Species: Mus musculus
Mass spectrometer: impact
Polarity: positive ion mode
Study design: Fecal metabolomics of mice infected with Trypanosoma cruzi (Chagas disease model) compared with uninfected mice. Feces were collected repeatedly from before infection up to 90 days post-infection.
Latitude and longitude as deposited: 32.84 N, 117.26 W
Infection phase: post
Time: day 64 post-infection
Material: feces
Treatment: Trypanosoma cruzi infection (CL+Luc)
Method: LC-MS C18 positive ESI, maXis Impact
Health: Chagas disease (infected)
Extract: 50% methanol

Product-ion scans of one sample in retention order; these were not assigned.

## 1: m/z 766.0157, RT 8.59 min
99.083	39.3
103.043	23.9
115.077	33.9
117.094	100.0
133.089	20.3
157.106	63.5
175.135	59.9
186.126	57.9
215.148	27.3
233.177	64.8
313.198	28.4
331.209	27.6
347.166	30.1
371.236	21.6
389.254	65.4
405.211	32.0
447.296	56.5
448.297	21.4
463.256	25.0
521.290	45.6
522.298	21.0
563.379	29.2
579.337	34.2
637.379	42.6
695.418	33.9
736.486	23.3
753.460	50.7
754.463	27.2

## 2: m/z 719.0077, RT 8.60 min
87.048	15.9
99.085	27.8
103.043	38.9
108.089	13.1
117.095	100.0
133.090	14.8
137.109	13.4
157.106	21.2
157.124	25.2
161.085	19.1
175.135	73.0
186.129	36.9
233.176	35.9
313.198	18.0
331.211	16.6
375.199	20.3
389.250	31.2
433.240	32.1
447.294	28.6
491.280	16.5
505.334	20.9
549.326	18.5
550.329	22.2
563.383	14.4
607.367	25.6
621.415	12.2
665.410	24.9
715.470	17.6

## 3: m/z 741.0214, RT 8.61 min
99.084	20.0
115.079	23.9
117.094	100.0
157.108	22.7
157.126	29.4
175.136	57.8
186.127	37.3
233.177	55.0
291.221	18.9
389.252	41.7
409.263	29.4
419.228	20.6
438.286	17.1
447.294	40.3
467.314	21.1
477.266	26.5
496.333	17.5
505.332	34.5
554.371	17.1
563.370	26.2
583.394	15.9
593.350	25.7
621.418	16.2
651.397	18.4
679.464	23.1
709.436	24.4
737.498	29.5
738.498	16.9

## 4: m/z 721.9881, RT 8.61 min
81.036	19.5
87.048	27.1
99.085	24.7
103.043	39.2
108.090	21.2
115.079	21.5
117.094	100.0
157.106	23.6
157.126	22.3
175.136	73.6
186.126	45.1
215.150	20.0
233.177	52.5
255.157	20.4
313.197	22.1
331.212	28.0
371.244	20.7
375.201	32.9
389.252	52.1
433.241	43.7
447.294	38.4
491.282	52.2
505.334	20.6
506.345	19.4
549.323	46.8
607.372	37.6
665.411	38.8
692.965	18.2

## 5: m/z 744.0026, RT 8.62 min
99.085	34.6
103.042	29.5
115.078	21.8
117.095	100.0
157.108	19.1
157.126	31.7
175.135	51.5
177.117	21.5
186.126	46.8
215.147	35.7
233.177	33.0
313.200	23.1
371.241	20.4
380.248	18.5
389.250	51.0
409.267	18.3
419.227	30.8
438.290	21.5
447.290	44.9
467.309	27.3
505.335	36.9
563.376	28.5
593.355	30.3
621.418	20.7
651.391	28.9
679.460	21.2
709.435	38.9
737.509	20.8

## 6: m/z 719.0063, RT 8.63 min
99.085	21.3
103.043	36.1
108.090	17.0
115.079	39.8
117.094	100.0
137.111	12.1
157.107	12.6
157.124	24.6
161.086	17.9
175.135	61.7
179.100	13.2
186.128	31.5
233.179	40.4
313.202	21.3
331.207	14.5
375.200	30.6
389.252	37.8
433.242	34.5
447.292	17.6
491.282	18.6
505.328	18.2
549.329	27.9
607.368	28.6
621.414	14.9
665.407	29.2
666.410	13.0
715.478	27.4
715.996	12.8

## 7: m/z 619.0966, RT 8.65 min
87.048	49.8
99.084	33.9
108.089	23.3
115.079	32.8
117.094	100.0
133.091	57.0
144.078	25.8
157.126	50.1
166.094	22.4
175.136	66.7
177.116	19.3
186.127	23.9
233.176	26.1
313.202	33.3
331.211	34.2
371.236	27.9
387.235	21.2
389.253	46.5
390.258	20.2
447.293	58.6
484.290	23.6
505.336	46.5
542.334	18.2
558.011	19.8
563.374	34.5
597.341	47.9
600.375	19.3
616.055	33.8

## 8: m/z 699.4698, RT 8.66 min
81.035	3.4
87.049	2.4
99.083	2.8
115.079	2.0
117.058	4.2
117.094	7.7
133.089	3.6
157.107	2.4
175.137	9.4
177.115	4.2
186.129	2.6
233.178	2.6
291.222	2.3
331.211	2.6
389.214	3.2
389.247	3.1
447.259	3.3
447.295	3.0
505.297	2.4
563.344	2.4
563.379	2.6
621.385	3.6
639.399	2.6
639.750	2.1
670.456	2.7
679.432	4.3
697.422	3.3
699.460	100.0

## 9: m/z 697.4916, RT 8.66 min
87.048	41.5
89.064	25.0
99.084	34.7
108.089	26.4
115.077	23.3
117.058	25.7
117.094	100.0
133.089	35.8
137.111	22.3
157.112	22.1
157.123	28.7
166.094	19.8
175.138	93.6
177.115	33.7
233.177	50.6
331.213	23.7
389.220	26.1
389.248	20.1
433.269	19.1
447.263	30.0
447.289	41.8
505.300	29.1
563.348	34.4
621.372	17.7
639.407	19.0
670.457	25.7
679.425	37.2
694.434	17.7

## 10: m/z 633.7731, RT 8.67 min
87.047	23.5
115.078	37.2
117.094	100.0
133.089	20.3
157.106	16.2
157.125	35.9
175.136	52.0
177.114	34.1
233.176	22.4
313.203	40.3
331.210	35.2
371.240	21.3
389.251	81.0
445.279	19.5
447.293	96.8
448.299	23.6
503.321	19.6
505.334	92.0
506.303	23.6
506.336	23.2
525.291	21.7
535.310	15.3
561.359	16.8
563.382	34.1
621.418	54.8
630.403	22.2
631.073	21.8
631.406	16.6

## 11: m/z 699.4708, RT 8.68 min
99.083	34.7
115.080	14.9
117.058	21.0
117.094	100.0
157.106	15.7
157.126	32.9
175.135	65.2
186.108	14.0
186.127	46.0
215.148	17.3
233.177	34.1
255.162	14.2
313.200	23.2
331.171	13.1
331.211	29.1
389.221	32.7
389.250	41.9
447.259	28.0
447.291	40.9
505.305	29.2
505.329	32.1
563.340	42.2
564.344	22.5
621.378	42.6
670.457	26.4
670.961	28.0
671.457	14.5
679.423	33.5

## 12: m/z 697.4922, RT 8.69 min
81.076	14.6
87.048	22.6
89.064	20.1
99.084	33.4
108.090	17.6
115.079	24.1
117.059	31.7
117.094	100.0
133.089	41.7
157.125	41.3
175.136	70.2
177.115	20.9
186.127	27.2
215.146	19.1
233.175	39.4
255.159	14.9
313.201	27.0
331.210	19.3
389.214	35.9
389.251	22.2
447.258	34.5
447.291	26.9
505.300	33.8
563.345	22.6
621.384	29.9
670.456	29.1
670.967	18.8
679.426	24.7

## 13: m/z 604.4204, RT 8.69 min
89.062	36.5
99.084	18.5
108.087	20.4
117.095	100.0
133.087	57.1
144.081	23.0
175.135	74.9
177.113	21.9
255.157	26.6
291.220	27.9
313.200	36.5
331.209	51.5
389.251	78.1
404.238	24.2
437.239	36.1
447.296	74.7
462.281	18.3
491.307	25.7
495.274	38.8
505.337	97.0
506.348	20.6
549.349	26.0
553.318	49.6
554.324	19.3
563.373	22.9
601.397	44.0

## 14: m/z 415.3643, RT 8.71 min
123.082	4.0
151.078	100.0
152.082	11.0
177.093	6.2
191.108	24.2
192.114	2.9
205.125	6.3

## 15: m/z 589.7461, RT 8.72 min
87.050	32.4
89.064	32.2
108.089	19.7
115.079	26.6
117.094	85.9
133.089	57.9
157.123	23.5
175.135	24.2
177.114	28.4
184.892	21.3
233.175	23.7
313.200	51.0
331.211	44.3
371.236	22.6
382.233	33.8
389.250	100.0
393.210	55.2
429.280	20.8
440.272	30.2
447.297	64.4
451.241	22.8
469.300	18.6
498.309	34.0
505.335	39.1
527.331	23.0
563.375	36.9
567.335	36.2
587.548	20.1

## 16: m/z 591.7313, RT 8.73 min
117.095	100.0
133.088	41.6
175.136	63.8
233.176	25.3
234.180	21.4
255.156	22.5
313.204	42.4
331.213	28.5
382.231	21.9
389.252	90.8
393.205	36.9
394.219	28.3
411.254	22.5
429.285	30.6
440.268	46.9
445.273	29.3
447.288	64.7
451.248	32.5
469.288	38.3
487.330	22.9
498.313	23.3
505.335	73.0
509.293	43.7
527.327	24.6
563.384	42.4
567.332	40.7
589.373	46.7
589.685	24.0

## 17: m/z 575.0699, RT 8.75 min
59.055	24.1
87.049	25.5
99.085	21.7
115.080	28.0
117.095	84.1
118.097	20.0
133.090	30.1
157.105	20.7
175.136	48.2
177.115	29.6
233.177	28.2
255.159	22.4
313.209	33.7
331.212	47.5
349.188	43.6
350.187	27.0
371.240	27.2
389.251	100.0
418.247	35.9
447.289	81.0
465.273	22.4
505.334	57.1
505.823	23.9
523.308	32.3
563.368	57.6
571.698	34.4
572.373	36.1
573.362	29.4

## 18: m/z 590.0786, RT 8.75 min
99.084	40.4
103.041	23.8
115.079	28.1
117.094	100.0
133.089	32.9
175.136	70.6
233.177	20.8
310.310	20.6
313.200	46.8
331.212	34.2
389.249	60.7
393.208	58.0
429.277	21.7
447.232	24.9
447.292	77.8
448.288	20.6
487.324	22.2
498.315	20.3
505.335	50.8
509.293	27.3
519.263	30.5
556.343	23.0
563.381	34.2
564.365	28.6
567.334	46.0
587.552	26.7
588.370	37.2

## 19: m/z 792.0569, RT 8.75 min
87.047	20.0
99.084	28.9
101.098	17.0
115.077	19.9
117.094	100.0
157.106	15.6
157.127	22.1
165.084	11.8
175.135	57.8
186.128	18.3
215.150	22.1
233.177	47.9
291.219	14.8
347.170	17.5
389.252	15.1
405.209	15.6
447.291	25.7
463.250	16.3
505.334	26.5
521.293	16.3
579.334	13.1
637.371	14.7
695.412	19.3
753.461	23.6
754.460	14.9
788.015	12.8
788.527	29.1
789.032	16.5

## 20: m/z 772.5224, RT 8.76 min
81.036	19.3
87.048	22.8
99.085	22.3
103.042	29.3
108.090	16.1
115.079	18.9
117.094	100.0
157.107	31.8
157.125	41.4
172.094	16.8
175.136	62.1
186.126	46.8
215.146	17.5
233.178	29.0
331.212	28.4
361.184	32.1
389.253	37.3
419.227	29.6
447.292	34.8
477.268	24.7
505.331	28.9
535.310	28.9
563.374	14.7
593.350	33.3
651.393	34.7
709.433	37.6
767.479	32.0
768.477	16.4

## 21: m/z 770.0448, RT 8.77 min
87.048	14.0
99.083	20.9
103.042	18.7
115.079	29.2
117.095	100.0
147.070	18.2
157.107	25.2
157.125	29.4
175.136	65.7
186.126	23.8
205.110	13.6
233.177	44.2
255.163	14.2
361.181	17.8
389.254	30.9
419.225	26.9
447.293	34.2
448.298	14.7
477.269	26.7
505.334	35.0
535.311	24.3
563.371	19.2
593.350	24.4
621.416	15.9
651.393	28.3
709.434	33.9
767.480	25.7
768.480	13.4

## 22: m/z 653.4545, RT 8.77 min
87.048	31.7
89.063	31.2
99.083	37.0
115.078	32.2
117.094	100.0
133.088	62.6
157.126	42.4
166.093	17.4
175.136	57.5
177.116	50.4
331.210	17.8
361.206	16.7
389.251	40.4
421.219	17.6
447.288	29.6
477.304	17.1
491.308	17.4
505.333	31.0
507.316	19.3
521.332	22.6
535.333	18.1
595.387	17.9
623.401	26.3
629.385	17.2
639.401	18.4
650.091	28.0
650.418	23.4
651.426	24.0

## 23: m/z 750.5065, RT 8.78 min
99.085	17.1
103.042	35.0
115.079	15.2
117.094	50.6
157.106	26.4
157.126	22.3
175.134	52.5
186.126	31.8
215.147	17.1
233.178	34.2
313.198	21.0
331.207	14.6
375.200	27.8
389.253	50.4
433.242	39.4
447.293	39.2
491.284	23.1
505.333	30.1
549.327	19.2
563.375	17.4
607.370	20.3
621.420	14.9
665.411	36.6
723.447	29.9
747.481	66.1
747.815	100.0
748.157	59.6
748.488	39.5

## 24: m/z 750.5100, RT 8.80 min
99.084	29.9
103.042	32.4
115.080	21.3
117.095	67.7
157.106	38.1
157.125	32.3
175.135	68.0
186.128	48.8
208.119	17.0
233.179	31.7
244.169	20.7
331.208	28.0
375.202	27.0
389.256	44.3
433.244	36.8
447.291	37.8
491.280	39.4
505.336	38.9
549.324	32.4
563.374	21.6
607.366	43.7
621.414	17.0
665.408	38.9
723.453	34.5
747.486	100.0
747.818	82.5
748.155	88.6
748.488	37.4

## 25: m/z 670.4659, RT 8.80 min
81.036	1.9
115.079	1.6
117.094	11.2
133.089	1.9
157.107	3.1
157.124	2.4
175.134	8.1
186.125	3.5
215.148	2.0
233.176	3.6
313.203	3.0
331.212	3.5
371.242	2.5
389.252	6.2
390.258	2.2
445.277	2.0
447.294	10.1
448.295	2.0
505.335	6.2
506.343	2.0
563.374	5.7
603.406	2.0
610.421	1.6
621.416	4.8
622.422	1.9
667.430	1.5
668.751	2.0
670.457	100.0

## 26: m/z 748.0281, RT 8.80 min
87.048	10.4
99.085	13.8
103.042	11.8
115.080	13.0
117.094	43.0
133.088	10.7
157.123	17.6
161.085	9.0
175.135	34.6
186.127	16.6
233.174	16.6
313.201	10.8
375.197	9.6
389.252	17.5
433.242	16.3
447.290	15.8
491.279	13.4
505.332	13.4
549.325	9.9
607.372	10.7
665.412	15.0
688.457	9.7
723.452	17.6
744.848	89.4
745.180	100.0
745.516	82.0
745.848	43.5
746.185	14.1

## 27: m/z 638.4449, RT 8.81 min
87.049	23.6
89.064	17.1
99.085	22.2
115.079	34.1
117.096	100.0
133.090	32.5
144.083	19.5
157.123	24.2
175.136	51.2
177.113	37.5
233.176	27.0
313.204	16.2
331.211	25.1
361.221	16.3
389.252	33.9
397.236	15.0
429.280	22.2
437.238	20.6
447.292	58.4
491.324	15.9
505.337	41.8
507.314	18.3
513.322	22.8
563.378	28.1
597.345	23.7
635.423	20.1
636.163	14.8
636.403	15.3

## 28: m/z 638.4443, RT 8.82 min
87.049	20.6
89.063	21.4
99.083	27.2
115.078	23.8
117.094	100.0
133.091	45.7
157.124	37.6
175.136	68.5
177.118	19.8
233.175	34.2
291.217	20.7
313.197	26.8
331.213	27.6
389.254	61.7
390.254	20.6
397.234	21.8
447.294	38.1
448.301	23.8
481.263	48.9
505.334	52.7
539.302	25.5
563.376	54.2
564.385	20.6
571.355	22.3
597.348	24.4
611.359	19.4
635.407	20.7
636.399	19.6

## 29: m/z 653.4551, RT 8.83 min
87.048	21.2
89.063	20.6
99.085	43.6
108.089	17.1
115.078	41.7
117.094	73.3
133.089	22.4
144.080	17.1
157.121	34.6
175.136	100.0
176.139	14.8
177.114	17.0
233.177	36.1
255.160	18.3
331.207	20.3
371.240	21.6
389.254	40.4
390.233	18.5
447.295	59.6
448.268	17.1
505.336	33.4
535.330	17.8
563.380	41.7
583.335	15.5
621.420	23.7
641.367	23.8
650.422	22.1
651.413	14.8

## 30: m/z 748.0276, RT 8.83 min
99.084	8.0
103.044	7.8
108.090	8.7
115.080	8.4
117.095	31.4
157.107	12.0
157.125	11.3
175.135	26.4
186.127	8.2
215.148	6.6
233.176	14.5
389.256	12.9
433.244	8.5
447.290	8.7
491.279	6.7
505.329	8.8
549.323	9.7
607.363	7.6
665.405	7.0
666.407	6.4
723.440	7.9
744.509	16.9
744.846	73.0
744.993	10.4
745.180	100.0
745.517	87.5
745.847	39.0
746.187	17.4

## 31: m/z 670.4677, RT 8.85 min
81.036	13.3
99.085	23.2
115.078	12.4
117.094	91.2
157.107	21.3
157.126	23.8
175.135	53.3
186.126	30.3
233.176	25.2
255.160	14.3
313.199	33.7
331.211	35.9
371.240	19.2
389.249	78.7
390.256	23.1
445.277	11.2
447.293	94.3
448.297	26.4
503.317	14.7
505.335	100.0
506.342	22.4
561.358	11.5
563.377	58.7
564.382	20.6
621.414	49.1
622.421	21.0
668.065	16.2
668.755	13.6

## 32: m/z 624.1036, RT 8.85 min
87.049	17.9
89.065	17.7
99.086	18.0
115.078	11.8
117.094	66.7
133.089	28.1
175.134	42.6
177.115	17.7
233.174	22.4
313.201	25.1
331.209	16.2
371.239	23.4
389.253	48.9
429.279	10.8
437.237	24.1
447.295	36.1
448.301	16.3
491.298	18.3
495.279	15.2
505.336	28.4
540.008	14.0
553.319	15.9
563.376	26.6
578.362	12.5
611.362	29.0
620.742	13.2
621.414	26.7
622.027	100.0

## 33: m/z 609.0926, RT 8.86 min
87.049	38.0
89.064	26.1
99.082	25.8
108.089	22.5
115.079	37.5
117.094	97.4
133.087	44.4
157.125	38.0
166.096	21.9
175.136	81.7
177.116	35.0
186.129	33.6
233.179	22.5
313.199	24.7
331.209	59.4
349.179	30.7
371.223	32.2
389.253	100.0
393.209	44.1
403.241	21.6
407.190	26.0
419.264	27.7
447.289	81.3
461.279	20.7
505.332	42.2
563.374	42.5
567.333	33.3
606.397	26.8

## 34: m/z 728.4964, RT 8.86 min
87.048	24.5
99.084	38.9
108.089	18.9
115.079	19.1
117.058	22.0
117.094	100.0
157.106	34.9
157.124	36.2
175.134	85.9
186.126	26.2
233.177	46.9
306.280	15.6
313.201	16.0
331.212	22.7
389.213	25.5
389.250	41.6
447.257	44.3
447.290	42.2
505.303	26.9
505.334	27.8
563.340	27.8
563.370	27.3
621.379	28.9
621.413	22.3
679.422	34.4
699.477	27.2
703.794	20.3
704.125	18.7

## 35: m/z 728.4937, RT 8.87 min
81.036	25.8
87.048	22.7
89.064	14.2
99.084	23.4
115.079	41.1
117.058	26.2
117.094	100.0
157.107	25.8
157.125	36.5
175.135	75.5
186.128	50.5
215.150	21.6
233.176	53.0
313.201	25.6
331.175	17.1
331.212	16.7
389.214	27.5
389.251	53.3
429.284	15.1
447.255	41.1
447.290	53.0
505.299	31.7
505.334	33.6
563.369	26.5
564.348	15.4
621.381	22.2
679.428	40.2
699.471	24.8

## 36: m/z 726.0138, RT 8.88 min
87.048	27.8
99.084	25.2
108.090	25.7
115.078	30.3
117.058	16.9
117.095	100.0
137.112	12.9
157.107	22.6
157.125	31.8
175.135	92.5
186.126	15.9
233.175	38.0
291.217	13.5
331.212	13.5
389.213	28.1
389.249	35.9
447.255	21.1
447.293	42.1
505.298	21.9
505.336	20.1
563.353	20.2
621.385	27.9
679.436	17.7
680.427	13.3
699.481	18.6
704.127	17.8
722.482	23.8
722.989	13.4

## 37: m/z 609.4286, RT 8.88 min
87.049	31.2
99.085	39.2
115.079	26.8
117.094	100.0
133.089	46.9
157.126	36.9
166.093	26.3
175.135	85.3
177.114	34.9
313.199	57.0
331.210	26.7
382.228	25.2
389.251	79.2
390.258	32.8
393.210	30.3
411.244	23.6
440.267	23.1
445.274	18.8
447.294	77.9
451.251	26.1
469.290	22.5
505.340	45.6
509.293	46.0
545.363	21.4
556.356	24.9
563.383	53.0
567.333	42.3

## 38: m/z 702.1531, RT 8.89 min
87.049	16.5
89.064	20.4
99.084	31.5
115.080	26.9
117.095	62.7
133.090	56.1
157.124	15.2
166.092	15.3
175.137	48.7
177.115	38.9
233.178	26.5
349.183	14.5
419.262	14.8
447.285	18.7
449.267	19.4
551.336	15.3
593.384	15.9
637.413	21.6
644.428	13.7
651.422	18.1
669.410	16.4
670.469	19.0
670.951	19.5
683.422	14.1
698.458	18.5
699.470	100.0
699.965	52.9
700.472	42.2

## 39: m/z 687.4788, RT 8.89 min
87.050	34.9
89.065	33.2
99.084	44.5
115.079	68.1
117.095	100.0
133.091	71.3
166.092	26.7
175.135	67.8
177.115	80.5
233.178	45.8
355.263	47.5
363.200	24.5
377.216	27.9
393.207	43.5
405.246	36.9
407.229	26.0
440.266	25.3
449.269	26.2
477.301	27.0
507.317	32.4
553.318	28.3
563.380	34.7
579.375	28.0
629.756	41.6
639.394	28.3
653.407	31.5
681.440	36.4
684.438	30.9

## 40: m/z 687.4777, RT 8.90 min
87.048	20.3
89.065	17.5
99.084	35.3
117.095	100.0
133.088	47.1
144.080	31.4
157.126	17.6
166.096	13.6
175.136	46.9
177.115	28.1
233.177	24.0
347.203	13.5
355.264	22.3
363.200	15.6
393.216	16.9
419.263	12.1
447.279	14.1
449.275	12.0
477.307	12.3
493.303	13.5
507.315	11.8
595.363	11.7
623.387	12.3
629.420	14.2
653.410	16.2
667.426	14.2
681.448	14.7
684.434	16.8

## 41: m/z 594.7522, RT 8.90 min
87.049	33.1
115.079	30.6
117.094	100.0
133.089	49.1
157.125	31.7
175.135	50.8
177.116	30.3
233.175	49.2
313.202	38.2
331.208	34.6
371.240	28.4
389.250	61.5
389.738	18.7
418.255	17.9
445.277	19.0
447.293	71.0
448.291	25.7
465.269	19.4
476.300	29.6
476.803	16.8
505.329	46.2
505.830	18.4
523.313	23.7
563.369	33.3
581.351	28.2
582.359	19.1
591.880	24.2
592.385	33.8

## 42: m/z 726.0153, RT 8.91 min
87.048	17.6
99.083	27.1
108.091	23.2
115.079	23.9
117.058	21.8
117.094	100.0
133.090	12.5
157.104	17.0
157.126	50.2
175.102	12.5
175.136	72.6
186.127	27.5
233.176	36.1
313.199	22.7
389.218	23.5
389.256	24.8
447.260	18.5
447.292	23.3
505.294	22.1
505.332	20.0
563.365	18.8
621.382	23.8
679.441	27.1
699.977	13.2
721.986	13.2
722.494	60.9
722.999	40.2
723.466	13.2

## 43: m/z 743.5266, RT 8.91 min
87.047	34.2
99.084	38.7
115.079	41.2
117.094	99.1
133.091	29.5
157.107	58.3
157.125	67.2
175.136	100.0
186.127	41.3
233.176	55.3
313.200	31.0
331.212	28.6
389.254	70.7
409.264	27.3
438.288	37.6
447.293	74.8
467.305	42.7
477.304	29.4
496.337	30.6
505.339	80.2
535.335	27.3
563.379	68.9
564.380	31.4
621.420	39.1
651.431	37.5
679.459	62.8
737.501	56.2
738.506	30.6

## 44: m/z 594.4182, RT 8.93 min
87.048	23.1
89.063	27.2
115.079	21.3
117.095	64.7
133.089	32.9
175.136	59.1
186.127	20.8
313.198	30.7
331.210	36.4
349.184	38.3
371.237	18.8
389.246	65.6
407.226	44.2
418.253	29.8
447.291	100.0
448.296	18.2
465.271	34.2
476.294	18.3
503.319	19.3
505.334	62.8
523.303	30.6
563.368	39.9
564.367	20.0
581.352	21.6
591.373	30.0
591.880	33.4
592.132	30.8
592.380	30.3

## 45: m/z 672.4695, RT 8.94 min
87.048	9.0
89.064	14.1
99.085	8.0
115.079	6.1
117.095	17.2
133.089	13.6
144.079	8.3
157.125	5.2
175.136	18.1
177.117	8.4
188.107	5.0
233.175	4.9
389.247	8.1
437.233	5.3
447.288	6.7
449.272	5.1
463.285	6.9
505.335	5.1
535.346	5.5
579.376	6.0
614.745	6.1
623.391	6.4
669.440	29.4
669.757	8.2
669.951	17.4
670.457	100.0
670.706	6.9
670.958	79.9

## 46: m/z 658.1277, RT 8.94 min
81.036	16.8
87.048	38.3
89.064	37.0
99.083	44.4
115.080	29.7
117.095	100.0
133.089	65.4
157.124	37.6
175.135	63.0
177.115	46.3
233.176	35.3
389.247	26.5
391.229	17.4
393.210	27.3
419.263	18.5
447.292	28.5
477.301	19.3
505.331	29.4
521.331	25.5
563.385	32.9
593.389	21.0
595.367	27.0
623.399	21.0
637.415	22.2
651.424	20.3
653.408	20.3
654.757	21.3
655.434	20.4

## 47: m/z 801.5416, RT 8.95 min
87.049	30.1
99.083	27.4
103.041	24.6
115.079	42.1
117.094	77.4
157.108	45.1
157.123	34.0
175.135	100.0
186.128	53.1
215.149	37.9
233.177	58.5
244.167	26.4
313.195	26.2
331.206	28.6
361.183	30.1
389.252	51.4
390.255	25.4
419.225	26.9
447.294	71.3
477.266	40.1
505.336	56.2
535.311	52.6
563.377	37.2
593.349	29.9
651.397	33.4
679.457	26.5
709.433	54.6
767.479	39.4

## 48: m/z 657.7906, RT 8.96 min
87.049	27.9
89.064	41.5
99.084	29.8
115.078	62.8
117.095	100.0
133.090	83.1
144.079	21.6
157.124	21.6
175.134	65.0
177.115	43.7
221.141	25.8
233.176	22.2
331.208	22.2
361.220	21.5
371.232	21.4
389.249	29.4
391.231	24.6
403.242	19.8
447.298	41.7
479.282	21.3
505.332	36.3
563.378	21.8
579.371	26.9
609.385	22.5
639.395	24.9
653.408	22.6
654.757	21.5
655.091	19.8

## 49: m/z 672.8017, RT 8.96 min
87.047	6.8
89.064	11.2
99.083	12.6
108.088	6.4
115.079	6.9
117.094	31.0
133.088	25.9
157.124	14.0
166.095	9.8
175.134	15.3
177.115	12.8
188.105	6.4
233.175	9.8
375.234	6.5
389.253	10.9
390.256	6.5
447.293	15.2
505.335	11.3
563.381	9.3
583.332	6.9
621.417	8.9
623.392	7.2
637.414	6.5
641.373	9.1
669.440	20.9
669.953	12.4
670.457	100.0
670.960	78.8

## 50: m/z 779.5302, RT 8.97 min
87.049	35.7
99.085	45.2
103.043	39.9
108.091	17.3
115.078	32.5
117.094	100.0
157.108	38.6
157.125	41.1
161.083	20.2
175.137	69.6
186.129	39.6
215.150	17.8
233.176	36.3
291.214	16.7
313.198	24.1
331.209	24.1
375.200	29.7
389.253	38.4
433.241	30.1
447.292	65.2
491.281	38.5
505.337	35.3
549.323	23.8
563.378	29.2
607.368	35.8
621.411	21.7
665.406	42.2
723.454	35.3

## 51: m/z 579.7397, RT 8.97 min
79.069	20.9
87.048	27.1
89.064	21.7
99.087	17.8
115.079	45.7
117.096	90.9
133.090	33.9
175.136	38.0
177.113	23.1
233.174	31.6
299.141	100.0
305.153	19.4
313.202	25.6
363.201	40.7
371.239	25.2
389.251	76.7
425.270	18.4
447.292	45.7
505.330	57.4
506.339	29.3
512.329	20.0
537.330	26.2
549.358	22.1
561.361	20.5
563.378	38.6
576.371	33.3
576.701	34.1
